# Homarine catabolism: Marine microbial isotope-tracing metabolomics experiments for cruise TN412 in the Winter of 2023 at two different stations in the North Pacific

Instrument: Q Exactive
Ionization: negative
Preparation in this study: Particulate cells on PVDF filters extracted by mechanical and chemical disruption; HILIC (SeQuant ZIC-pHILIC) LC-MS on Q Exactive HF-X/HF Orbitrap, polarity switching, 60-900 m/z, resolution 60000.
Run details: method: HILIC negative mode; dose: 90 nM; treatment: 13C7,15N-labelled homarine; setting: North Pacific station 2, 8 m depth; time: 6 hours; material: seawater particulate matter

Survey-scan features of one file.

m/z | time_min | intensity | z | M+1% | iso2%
144.975 | 24.94 | 1.1e7 | - | - | -
166.957 | 24.94 | 8.6e6 | - | - | -
368.384 | 24.94 | 2.6e6 | - | - | -
601.805 | 24.94 | 1.7e6 | - | - | -
495.838 | 24.94 | 6.9e5 | - | - | -
548.820 | 24.94 | 5.1e5 | - | - | -
400.868 | 24.96 | 6.8e7 | 1 | 5 | 2
228.932 | 24.96 | 5.8e7 | 1 | 3 | 2
334.897 | 24.96 | 4.2e7 | 1 | 4 | -
294.904 | 24.96 | 4.0e7 | 1 | 3 | -
347.886 | 24.96 | 2.9e7 | 1 | 5 | -
367.882 | 24.96 | 2.9e7 | - | - | -
612.797 | 24.96 | 2.1e7 | 1 | 8 | -
100.985 | 24.96 | 1.9e7 | - | - | -
440.861 | 24.96 | 1.8e7 | 1 | 6 | -
506.833 | 24.96 | 1.4e7 | 1 | 7 | -
824.726 | 24.96 | 9.9e6 | 1 | 10 | -
559.815 | 24.96 | 8.9e6 | - | - | -
718.762 | 24.96 | 8.8e6 | 1 | 9 | -
665.780 | 24.96 | 8.1e6 | 1 | 12 | -
546.825 | 24.96 | 7.6e6 | - | - | -
579.810 | 24.96 | 6.2e6 | - | - | -
685.775 | 24.96 | 6.0e6 | - | - | -
632.793 | 24.96 | 5.8e6 | - | - | -
184.967 | 24.96 | 4.9e6 | - | - | -
312.915 | 24.96 | 4.9e6 | - | - | -
738.758 | 24.96 | 3.8e6 | - | - | -
314.900 | 24.96 | 3.7e6 | - | - | -
453.851 | 24.96 | 3.0e6 | - | - | -
484.851 | 24.96 | 2.9e6 | - | - | -
526.828 | 24.96 | 2.7e6 | - | - | -
654.788 | 24.96 | 2.6e6 | - | - | -
791.740 | 24.96 | 2.6e6 | - | - | -
771.744 | 24.96 | 2.5e6 | - | - | -
348.388 | 24.96 | 2.5e6 | 2 | 61 | -
683.440 | 24.96 | 1.9e6 | - | - | -
844.722 | 24.96 | 1.8e6 | - | - | -
696.777 | 24.96 | 1.7e6 | - | - | -
613.298 | 24.96 | 1.6e6 | 2 | 112 | -
560.316 | 24.96 | 1.5e6 | - | - | -
